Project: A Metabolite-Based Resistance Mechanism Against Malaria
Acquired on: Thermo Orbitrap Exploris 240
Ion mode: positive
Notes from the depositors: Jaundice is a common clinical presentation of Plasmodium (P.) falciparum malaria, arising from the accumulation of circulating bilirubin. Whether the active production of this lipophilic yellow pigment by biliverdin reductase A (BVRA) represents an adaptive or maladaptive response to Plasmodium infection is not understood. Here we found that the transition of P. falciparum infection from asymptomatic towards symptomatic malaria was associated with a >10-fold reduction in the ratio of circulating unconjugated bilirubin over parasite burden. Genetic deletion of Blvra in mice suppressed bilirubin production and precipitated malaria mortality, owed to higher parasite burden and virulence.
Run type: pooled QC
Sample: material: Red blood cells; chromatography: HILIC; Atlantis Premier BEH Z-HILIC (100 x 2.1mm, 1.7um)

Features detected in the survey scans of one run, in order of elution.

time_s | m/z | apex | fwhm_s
727 | 258.0016 | 1.8e5 | 11
727 | 504.1231 | 1.5e5 | 8
727 | 161.0933 | 9.4e4 | 8
727 | 157.0736 | 9.3e4 | 7
727 | 259.9970 | 8.1e4 | 10
727 | 200.0403 | 7.8e4 | 11
728 | 619.3526 | 1.2e5 | 37
728 | 799.4218 | 1.1e5 | 6
728 | 797.2643 | 1.0e5 | 19
728 | 184.0785 | 6.9e4 | 7
728 | 203.2227 | 6.8e4 | 14
729 | 189.1529 | 1.0e5 | 8
730 | 490.2501 | 1.5e5 | 7
730 | 111.0551 | 9.5e4 | 16
731 | 890.5284 | 2.4e5 | 8
732 | 619.0183 | 1.4e5 | 34
732 | 757.5514 | 9.6e4 | 10
732 | 130.0860 | 2.4e5 | 11
732 | 799.5245 | 7.0e4 | 6
732 | 893.8178 | 6.9e4 | 7
733 | 890.7054 | 3.1e5 | 17
733 | 757.4515 | 1.1e5 | 17
734 | 73.7909 | 1.3e5 | 5
734 | 574.0936 | 8.9e4 | 7
736 | 840.3879 | 8.5e4 | 11
737 | 841.6112 | 1.1e5 | 14
738 | 797.1590 | 3.1e5 | 10
738 | 796.9478 | 2.9e5 | 8
738 | 757.3507 | 1.2e5 | 19
738 | 375.1980 | 9.0e4 | 6
739 | 890.5874 | 2.6e5 | 18
739 | 73.9025 | 1.7e5 | 6
739 | 425.1960 | 1.6e5 | 7
739 | 797.3175 | 1.5e5 | 6
739 | 702.0711 | 1.3e5 | 8
739 | 657.3724 | 1.3e5 | 11
739 | 332.5613 | 1.2e5 | 6
739 | 763.0317 | 1.1e5 | 8
739 | 656.8817 | 9.4e4 | 17
739 | 383.1491 | 8.6e4 | 10
739 | 797.4750 | 8.5e4 | 15
739 | 683.0885 | 7.7e4 | 8
740 | 686.0971 | 6.2e5 | 10
740 | 184.0730 | 2.1e5 | 7
740 | 335.0634 | 1.7e5 | 33
740 | 239.1056 | 1.6e5 | 7
740 | 757.3008 | 1.1e5 | 22
740 | 720.0350 | 1.1e5 | 9
740 | 796.7892 | 7.9e4 | 20
741 | 841.2780 | 4.5e5 | 18
741 | 757.4005 | 1.7e5 | 4
741 | 306.1291 | 1.3e5 | 6
741 | 757.1497 | 1.1e5 | 12
741 | 757.2507 | 1.1e5 | 7
741 | 891.2356 | 8.0e4 | 13
741 | 757.0497 | 7.3e4 | 10
741 | 168.0686 | 7.2e4 | 8
741 | 253.0815 | 6.9e4 | 8
742 | 194.1172 | 3.5e5 | 12
742 | 764.0398 | 1.6e5 | 9
742 | 494.8109 | 6.8e4 | 16
743 | 799.4735 | 7.7e4 | 5
744 | 586.8381 | 1.9e5 | 15
744 | 205.1543 | 1.4e5 | 12
744 | 522.2019 | 7.4e4 | 6
745 | 263.0522 | 8.2e4 | 18
746 | 586.3365 | 3.0e5 | 14
746 | 891.0000 | 2.0e5 | 25
746 | 841.7232 | 8.5e4 | 8
747 | 797.1058 | 2.5e5 | 10
747 | 843.6106 | 9.3e4 | 4
747 | 74.0982 | 7.0e4 | 7
748 | 182.9848 | 7.0e4 | 118
749 | 891.0586 | 1.4e5 | 9
751 | 117.1384 | 1.4e5 | 33
751 | 890.4692 | 1.3e5 | 16
753 | 303.8833 | 1.7e5 | 5
753 | 158.9611 | 7.4e4 | 6
755 | 184.9852 | 5.9e5 | 364
755 | 841.7226 | 8.4e4 | 7
756 | 274.1030 | 9.4e4 | 7
756 | 796.8421 | 8.2e4 | 10
758 | 757.2007 | 1.1e5 | 16
758 | 891.1189 | 9.5e4 | 7
759 | 797.3166 | 1.7e5 | 15
759 | 889.8811 | 7.0e4 | 22
759 | 844.4413 | 6.8e4 | 18
761 | 276.1186 | 2.0e5 | 7
761 | 799.3697 | 8.8e4 | 8
762 | 191.0659 | 7.2e4 | 14
763 | 840.3872 | 7.0e4 | 7
766 | 188.1754 | 5.1e5 | 9
767 | 213.0900 | 7.7e4 | 8
767 | 725.9018 | 6.8e4 | 7
768 | 194.1172 | 3.3e5 | 20
768 | 757.1510 | 1.0e5 | 15
769 | 759.2508 | 8.9e4 | 10
770 | 243.1574 | 1.3e5 | 10
770 | 721.2395 | 8.6e4 | 6
771 | 841.6116 | 1.5e5 | 15
